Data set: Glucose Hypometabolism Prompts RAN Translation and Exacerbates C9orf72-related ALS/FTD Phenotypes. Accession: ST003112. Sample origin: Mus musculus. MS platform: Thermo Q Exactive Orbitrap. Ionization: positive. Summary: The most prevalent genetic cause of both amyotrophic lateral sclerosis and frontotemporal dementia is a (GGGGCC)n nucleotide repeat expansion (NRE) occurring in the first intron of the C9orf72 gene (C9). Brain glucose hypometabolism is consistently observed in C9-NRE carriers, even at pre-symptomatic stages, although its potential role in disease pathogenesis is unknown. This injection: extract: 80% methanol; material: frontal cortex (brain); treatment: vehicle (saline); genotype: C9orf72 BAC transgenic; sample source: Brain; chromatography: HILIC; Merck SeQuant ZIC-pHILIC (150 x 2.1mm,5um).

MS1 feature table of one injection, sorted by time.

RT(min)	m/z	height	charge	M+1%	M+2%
7.38	135.091	9.9e4	-	-	-
7.38	162.112	6.7e4	-	-	-
7.38	217.096	3.9e4	-	-	-
7.38	304.007	2.9e4	-	-	-
7.38	83.063	2.3e4	-	-	-
7.40	164.106	1.7e5	-	-	-
7.40	226.143	3.8e4	-	-	-
7.40	124.024	2.6e4	-	-	-
7.40	246.157	2.2e4	-	-	-
7.42	258.107	1.9e5	1	12	-
7.42	316.222	5.3e4	-	-	-
7.42	162.008	4.1e4	-	-	-
7.44	90.091	3.0e5	-	-	-
7.46	365.126	1.1e5	1	19	-
7.46	263.031	2.8e4	-	-	-
7.46	208.107	2.4e4	-	-	-
7.46	115.123	2.2e4	-	-	-
7.49	126.066	1.0e5	-	-	-
7.49	222.096	6.2e4	-	-	-
7.49	173.091	5.0e4	-	-	-
7.49	131.117	3.4e4	-	-	-
7.49	212.103	3.3e4	-	-	-
7.49	134.071	2.8e4	-	-	-
7.49	130.061	2.7e4	-	-	-
7.49	163.125	2.4e4	-	-	-
7.51	347.093	7.9e4	-	-	-
7.51	204.086	7.9e4	-	-	-
7.51	194.102	7.7e4	-	-	-
7.51	144.065	6.7e4	-	-	-
7.51	159.091	5.3e4	-	-	-
7.51	122.060	4.1e4	-	-	-
7.51	136.087	3.6e4	-	-	-
7.51	348.076	3.4e4	-	-	-
7.51	113.047	3.3e4	-	-	-
7.51	285.105	2.9e4	-	-	-
7.51	153.077	2.7e4	-	-	-
7.51	342.138	2.6e4	-	-	-
7.51	322.185	2.6e4	-	-	-
7.51	246.144	2.4e4	-	-	-
7.51	303.064	2.3e4	-	-	-
7.53	367.142	3.7e5	1	17	-
7.53	158.081	1.5e5	-	-	-
7.53	204.133	1.2e5	-	-	-
7.53	282.048	1.0e5	-	-	-
7.53	208.063	8.5e4	-	-	-
7.53	450.159	8.0e4	1	21	-
7.53	146.060	7.8e4	-	-	-
7.53	245.089	6.4e4	-	-	-
7.53	385.254	5.0e4	-	-	-
7.53	144.080	5.0e4	-	-	-
7.53	230.045	3.1e4	-	-	-
7.53	236.148	2.5e4	-	-	-
7.53	163.139	2.4e4	-	-	-
7.53	348.065	2.3e4	-	-	-
7.55	249.060	6.6e4	-	-	-
7.55	455.179	5.1e4	-	-	-
7.55	357.150	4.1e4	-	-	-
7.55	117.065	3.1e4	-	-	-
7.55	175.107	2.6e4	-	-	-
7.55	472.140	2.6e4	-	-	-
7.57	311.034	4.9e4	-	-	-
7.57	169.097	4.6e4	-	-	-
7.57	191.084	4.5e4	-	-	-
7.57	289.052	4.3e4	-	-	-
7.57	270.057	3.2e4	-	-	-
7.57	161.117	2.5e4	-	-	-
7.57	207.080	2.5e4	-	-	-
7.57	184.144	2.3e4	-	-	-
7.59	104.052	2.5e5	-	-	-
7.59	188.127	1.7e5	-	-	-
7.59	194.022	1.2e5	-	-	-
7.59	216.079	6.5e4	-	-	-
7.59	309.137	6.1e4	-	-	-
7.59	208.132	5.1e4	-	-	-
7.59	229.117	3.4e4	-	-	-
7.59	186.148	2.6e4	-	-	-
7.59	232.048	2.5e4	-	-	-
7.59	217.068	2.3e4	-	-	-
7.59	234.014	2.3e4	-	-	-
7.62	286.104	3.2e5	1	10	-
7.62	150.112	1.2e5	-	-	-
7.62	139.017	8.1e4	-	-	-
7.62	151.057	8.1e4	-	-	-
7.62	165.113	6.6e4	-	-	-
7.62	123.091	5.2e4	-	-	-
7.62	239.102	3.4e4	-	-	-
7.62	219.079	2.7e4	-	-	-
7.62	227.113	2.5e4	-	-	-
7.62	352.010	2.5e4	-	-	-
7.62	210.112	2.4e4	-	-	-
7.64	283.139	1.7e5	1	11	-
7.64	199.038	1.4e5	-	-	-
7.64	224.112	8.4e4	-	-	-
7.64	125.107	5.4e4	-	-	-
7.66	168.065	1.3e5	-	-	-
7.66	189.123	6.6e4	-	-	-
7.66	183.061	5.9e4	-	-	-
7.66	145.133	4.0e4	-	-	-
7.66	153.102	3.4e4	-	-	-
7.66	175.086	2.2e4	-	-	-
7.66	184.107	2.2e4	-	-	-
7.68	99.055	5.0e4	-	-	-
7.68	174.038	3.6e4	-	-	-
7.68	111.091	3.6e4	-	-	-
7.68	165.102	3.3e4	-	-	-
7.68	234.169	2.3e4	-	-	-
7.70	129.102	1.4e5	-	-	-
7.70	96.044	8.6e4	-	-	-
7.70	185.114	5.6e4	-	-	-
7.70	203.102	5.5e4	-	-	-
7.70	160.108	4.1e4	-	-	-
7.70	186.075	3.3e4	-	-	-
7.70	262.175	2.9e4	-	-	-
7.70	180.032	2.4e4	-	-	-
7.73	148.060	1.4e5	-	-	-
7.73	148.042	6.6e4	-	-	-
7.73	196.096	5.0e4	-	-	-
7.73	322.909	5.0e4	-	-	-
7.73	352.122	2.5e4	-	-	-
7.75	222.004	2.8e5	1	7	-
7.75	262.981	9.2e4	-	-	-
7.75	154.133	4.8e4	-	-	-
7.75	206.027	4.6e4	-	-	-
7.75	247.003	3.8e4	-	-	-
7.75	158.012	3.1e4	-	-	-
7.75	83.058	2.1e4	-	-	-
7.77	198.123	3.8e5	1	11	-
7.77	150.055	7.2e4	-	-	-
7.77	173.078	5.8e4	-	-	-
7.77	144.927	4.5e4	-	-	-
7.77	330.058	4.4e4	-	-	-
7.77	288.202	4.3e4	-	-	-
7.77	181.096	4.2e4	-	-	-
7.77	195.112	3.5e4	-	-	-
7.77	218.033	3.1e4	-	-	-
7.77	126.102	2.8e4	-	-	-
7.77	186.995	2.5e4	-	-	-
7.77	244.931	2.4e4	-	-	-
7.79	128.953	2.0e5	-	-	-
7.79	227.085	1.8e5	-	-	-
7.79	150.077	8.2e4	-	-	-
7.79	176.128	8.0e4	-	-	-
7.79	229.079	4.4e4	-	-	-
7.79	160.133	3.8e4	-	-	-
7.79	220.970	2.5e4	-	-	-
7.79	163.139	2.2e4	-	-	-
7.81	168.122	1.0e5	-	-	-
7.81	143.117	2.8e4	-	-	-
7.81	168.945	2.4e4	-	-	-
7.81	430.155	2.3e4	-	-	-
7.85	276.125	1.9e5	1	13	-
7.85	219.097	9.3e4	-	-	-
7.85	241.079	6.2e4	-	-	-
7.85	366.176	5.4e4	-	-	-
7.85	233.914	5.0e4	-	-	-
7.85	261.143	4.7e4	-	-	-
7.85	393.296	2.8e4	-	-	-
7.85	224.185	2.4e4	-	-	-
7.85	407.183	2.4e4	-	-	-
7.85	283.115	2.2e4	-	-	-
7.85	344.983	2.2e4	-	-	-
7.85	266.149	2.1e4	-	-	-
7.85	319.139	2.1e4	-	-	-
7.88	146.980	3.5e5	-	-	-
7.88	155.081	1.3e5	-	-	-
7.88	113.107	8.5e4	-	-	-
7.88	145.985	3.3e4	-	-	-
7.88	201.086	2.6e4	-	-	-
7.90	205.100	1.7e5	-	-	-
7.90	166.107	9.9e4	-	-	-
7.90	257.073	5.2e4	-	-	-
7.90	284.159	4.5e4	-	-	-
7.90	174.112	4.2e4	-	-	-
7.90	601.332	3.3e4	-	-	-
7.90	100.039	3.1e4	-	-	-
7.92	269.123	9.5e4	-	-	-
7.92	271.139	8.8e4	-	-	-
7.92	339.132	8.2e4	-	-	-
7.92	261.180	5.7e4	-	-	-
7.92	180.101	5.2e4	-	-	-
7.92	235.912	4.3e4	-	-	-
7.92	400.243	4.1e4	-	-	-
7.92	251.138	3.5e4	-	-	-
7.92	172.107	3.5e4	-	-	-
7.92	199.068	3.2e4	-	-	-
7.92	236.037	3.0e4	-	-	-
7.92	292.991	2.5e4	-	-	-
7.94	134.117	1.8e5	-	-	-
7.94	103.086	1.3e5	-	-	-
7.94	117.102	1.3e5	-	-	-
7.94	151.075	8.9e4	-	-	-
7.94	161.107	8.4e4	-	-	-
7.94	135.002	6.9e4	-	-	-
7.94	166.072	6.9e4	-	-	-
7.94	305.161	6.4e4	-	-	-
7.94	216.122	4.1e4	-	-	-
7.94	252.015	4.1e4	-	-	-
7.94	147.076	3.9e4	-	-	-
7.94	106.086	3.9e4	-	-	-
7.94	157.133	3.2e4	-	-	-
